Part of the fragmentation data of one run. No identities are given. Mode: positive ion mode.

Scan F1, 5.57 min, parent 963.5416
{133.0802, 100}
{177.1044, 49}
{89.0562, 44}
{124.0754, 32}
{102.0633, 23}
{146.0875, 20}
{221.1288, 13}
{87.0406, 13}
{155.0921, 12}
{168.0995, 11}
{175.0885, 8}
{131.0648, 8}
{117.0859, 7}
{199.1159, 7}

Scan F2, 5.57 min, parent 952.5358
{133.0802, 100}
{89.0558, 50}
{177.1048, 47}
{124.0754, 32}
{146.0874, 23}
{102.0631, 19}
{155.0921, 15}
{87.0408, 14}
{168.0994, 11}
{221.1279, 10}
{131.0649, 8}
{80.0518, 8}
{175.0892, 7}
{117.0865, 7}

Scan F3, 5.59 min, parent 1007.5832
{133.0825, 100}
{177.1077, 51}
{89.0576, 47}
{124.0775, 29}
{146.0905, 20}
{102.0650, 19}
{221.1328, 15}
{87.0421, 15}
{155.0953, 13}
{175.0908, 11}
{131.0670, 10}
{168.1028, 9}
{117.0881, 8}
{134.0865, 6}

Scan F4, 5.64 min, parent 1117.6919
{133.0881, 100}
{177.1153, 53}
{89.0615, 49}
{124.0829, 19}
{146.0963, 15}
{221.1416, 15}
{87.0457, 14}
{102.0694, 13}
{117.0932, 10}
{155.1021, 10}
{144.0794, 10}
{131.0724, 10}
{166.0926, 9}
{175.0989, 9}

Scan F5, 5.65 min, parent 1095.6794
{133.0881, 100}
{177.1151, 55}
{89.0613, 48}
{102.0691, 19}
{146.0960, 19}
{124.0829, 19}
{221.1422, 17}
{87.0458, 16}
{117.0926, 13}
{168.1095, 12}
{155.1013, 12}
{131.0727, 10}
{175.0999, 10}
{199.1288, 8}

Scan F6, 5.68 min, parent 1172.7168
{133.0872, 100}
{177.1138, 57}
{89.0609, 52}
{221.1406, 18}
{166.0918, 17}
{124.0820, 17}
{144.0785, 15}
{146.0952, 14}
{87.0455, 13}
{188.1054, 11}
{117.0918, 11}
{175.0984, 11}
{210.1185, 10}
{102.0690, 9}

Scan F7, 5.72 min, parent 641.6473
{133.0876, 100}
{89.0612, 81}
{102.0691, 47}
{124.0823, 46}
{177.1144, 43}
{73.0298, 25}
{80.0561, 22}
{87.0457, 21}
{146.0955, 20}
{144.0790, 12}
{155.1020, 9}
{221.1411, 8}
{166.0923, 8}
{131.0710, 8}

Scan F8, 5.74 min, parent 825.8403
{133.0878, 100}
{89.0612, 57}
{177.1146, 53}
{124.0820, 36}
{102.0692, 30}
{146.0958, 25}
{144.0788, 18}
{166.0917, 16}
{87.0455, 16}
{155.1011, 16}
{221.1409, 15}
{131.0715, 12}
{188.1065, 11}
{80.0559, 11}

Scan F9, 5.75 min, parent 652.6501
{133.0874, 100}
{89.0611, 71}
{124.0823, 49}
{177.1141, 46}
{102.0687, 44}
{146.0948, 23}
{87.0452, 18}
{80.0561, 18}
{73.0297, 17}
{144.0791, 13}
{166.0916, 13}
{221.1402, 10}
{155.1009, 9}
{117.0922, 9}

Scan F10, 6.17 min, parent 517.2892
{380.2011, 100}
{338.1540, 43}
{406.1807, 30}
{381.2037, 26}
{320.1432, 14}
{238.0997, 13}
{339.1549, 13}
{407.1844, 10}
{515.2308, 8}
{262.2524, 7}
{123.0403, 6}
{346.1217, 5}
{321.1473, 4}
{337.1489, 4}

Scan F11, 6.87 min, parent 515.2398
{380.2005, 100}
{338.1528, 57}
{406.1795, 54}
{381.2031, 30}
{320.1447, 18}
{407.1839, 16}
{123.0405, 15}
{339.1587, 10}
{137.0577, 10}
{181.0824, 10}
{238.1016, 10}
{306.1241, 10}
{515.2331, 9}
{123.0793, 8}

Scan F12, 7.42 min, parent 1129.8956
{359.2936, 100}
{360.2955, 24}
{341.2813, 13}
{223.1680, 4}
{342.2827, 4}
{209.1528, 4}
{263.1989, 4}
{323.2733, 4}
{245.2251, 4}
{622.0254, 3}
{361.2985, 3}
{735.5794, 3}
{169.1207, 2}
{181.1233, 2}

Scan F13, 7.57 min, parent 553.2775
{553.2787, 100}
{551.3537, 23}
{123.0801, 20}
{123.0404, 19}
{195.0997, 18}
{237.1124, 17}
{309.1306, 17}
{181.0823, 15}
{137.0588, 14}
{293.1326, 13}
{209.0774, 13}
{295.1118, 13}
{279.1219, 13}
{295.1496, 12}

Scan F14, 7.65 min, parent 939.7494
{639.4833, 100}
{640.4880, 42}
{339.2197, 29}
{357.2301, 26}
{641.4886, 9}
{340.2238, 5}
{375.2391, 5}
{358.2321, 5}
{321.2081, 2}
{643.4787, 2}
{642.4898, 1}
{359.2346, 1}

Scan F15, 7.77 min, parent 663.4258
{663.4255, 100}
{367.1735, 11}
{197.0789, 10}
{123.0417, 9}
{181.0815, 9}
{361.2660, 9}
{365.1539, 8}
{363.1758, 8}
{329.1525, 7}
{369.1862, 7}
{369.1515, 6}
{209.0795, 6}
{365.1861, 6}
{321.2352, 6}

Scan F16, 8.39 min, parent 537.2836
{537.2841, 100}
{509.2890, 37}
{510.2924, 14}
{437.2690, 10}
{363.1714, 6}
{522.2568, 5}
{508.2432, 3}
{142.0258, 3}
{307.1074, 3}
{422.2448, 3}
{449.2346, 3}
{123.0414, 3}
{438.2704, 3}
{181.0830, 2}

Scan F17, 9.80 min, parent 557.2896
{123.0420, 100}
{181.0832, 63}
{197.0764, 54}
{123.0795, 48}
{195.0979, 48}
{557.2914, 43}
{223.0931, 43}
{137.0575, 42}
{237.1104, 41}
{295.1519, 40}
{209.0776, 39}
{295.1161, 39}
{255.1190, 38}
{251.1233, 38}

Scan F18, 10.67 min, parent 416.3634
{151.0748, 100}
{150.0670, 38}
{416.3637, 35}
{191.1060, 28}
{152.0801, 14}
{177.0905, 7}
{123.0792, 6}
{163.0753, 5}
{122.0721, 4}
{192.1093, 4}
{149.0962, 4}
{135.0800, 3}
{205.1221, 3}
{164.0823, 2}

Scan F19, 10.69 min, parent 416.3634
{151.0748, 100}
{150.0671, 37}
{416.3629, 37}
{191.1062, 27}
{152.0797, 15}
{177.0904, 7}
{192.1098, 4}
{122.0722, 4}
{163.0754, 4}
{123.0801, 4}
{164.0824, 3}
{135.0797, 3}
{205.1212, 3}
{149.0955, 2}

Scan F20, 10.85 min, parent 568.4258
{123.0811, 100}
{123.0416, 96}
{109.1001, 92}
{282.2789, 89}
{310.3091, 81}
{145.1006, 67}
{124.0863, 63}
{133.1009, 62}
{157.0995, 62}
{119.0852, 60}
{121.1009, 59}
{123.1169, 58}
{197.1298, 55}
{139.0748, 51}

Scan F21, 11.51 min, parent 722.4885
{551.3268, 100}
{607.3892, 94}
{495.2646, 92}
{663.4512, 60}
{608.3925, 40}
{552.3306, 37}
{664.4547, 28}
{496.2683, 27}
{439.2036, 16}
{685.4350, 15}
{609.3953, 9}
{553.3334, 8}
{665.4585, 6}
{497.2722, 5}

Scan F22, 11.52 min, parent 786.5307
{124.0864, 100}
{607.3883, 52}
{551.3267, 48}
{663.4523, 39}
{495.2658, 27}
{664.4553, 22}
{608.3898, 19}
{552.3288, 19}
{609.3979, 8}
{496.2665, 8}
{665.4594, 7}
{125.0901, 7}
{439.1985, 5}
{123.0804, 5}

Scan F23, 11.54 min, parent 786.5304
{124.0867, 100}
{607.3895, 50}
{551.3261, 44}
{663.4500, 38}
{495.2642, 31}
{664.4542, 21}
{552.3304, 16}
{608.3908, 15}
{496.2679, 11}
{125.0884, 6}
{665.4585, 5}
{122.0960, 5}
{439.1992, 4}
{609.3951, 4}

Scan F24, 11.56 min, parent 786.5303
{124.0865, 100}
{607.3881, 42}
{551.3264, 37}
{663.4510, 34}
{495.2650, 30}
{608.3908, 18}
{664.4539, 15}
{552.3286, 14}
{496.2670, 9}
{125.0894, 7}
{439.2022, 5}
{609.3950, 4}
{665.4570, 4}
{553.3342, 4}

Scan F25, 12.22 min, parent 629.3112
{329.1553, 100}
{123.0407, 47}
{255.1177, 39}
{313.1593, 31}
{325.1609, 30}
{181.0827, 27}
{195.0982, 26}
{197.0783, 25}
{341.1540, 25}
{137.0563, 25}
{237.1084, 23}
{223.0919, 22}
{295.1505, 21}
{209.0770, 21}

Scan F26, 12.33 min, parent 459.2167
{255.1181, 100}
{123.0408, 80}
{181.0820, 48}
{197.0768, 44}
{269.1337, 38}
{137.0564, 33}
{183.0610, 32}
{329.1548, 32}
{195.0983, 32}
{209.0773, 32}
{457.2366, 23}
{179.0679, 23}
{123.0795, 23}
{325.1596, 21}

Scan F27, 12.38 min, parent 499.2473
{123.0402, 100}
{181.0822, 75}
{255.1190, 62}
{237.1071, 50}
{195.0968, 50}
{235.1300, 49}
{137.0559, 43}
{183.0613, 43}
{193.0820, 42}
{209.0749, 40}
{295.1504, 35}
{497.2627, 34}
{179.0663, 33}
{197.0770, 33}

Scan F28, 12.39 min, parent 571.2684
{123.0410, 100}
{329.1547, 99}
{209.0759, 61}
{181.0817, 60}
{137.0569, 60}
{255.1176, 57}
{267.1178, 48}
{197.0760, 44}
{253.1034, 43}
{313.1596, 42}
{295.1478, 37}
{237.1080, 35}
{311.1460, 31}
{195.0989, 31}

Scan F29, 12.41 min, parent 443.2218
{255.1177, 100}
{123.0411, 95}
{181.0837, 63}
{183.0606, 61}
{237.1084, 52}
{197.0772, 50}
{223.0917, 50}
{209.0767, 43}
{237.1427, 42}
{137.0550, 41}
{195.0967, 41}
{443.2230, 38}
{235.1288, 35}
{313.1609, 30}

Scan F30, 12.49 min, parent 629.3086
{329.1540, 100}
{255.1182, 57}
{123.0406, 49}
{181.0829, 41}
{197.0774, 39}
{313.1612, 37}
{137.0568, 32}
{237.1066, 31}
{209.0761, 30}
{195.0969, 29}
{325.1594, 25}
{341.1525, 24}
{295.1499, 24}
{211.0920, 23}

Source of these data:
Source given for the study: Homo sapiens
Mass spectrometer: maXis
Extract: ethanol
Method: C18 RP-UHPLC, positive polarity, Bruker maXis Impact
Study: CIAO C18-LC-MS/MS Positive Polarity
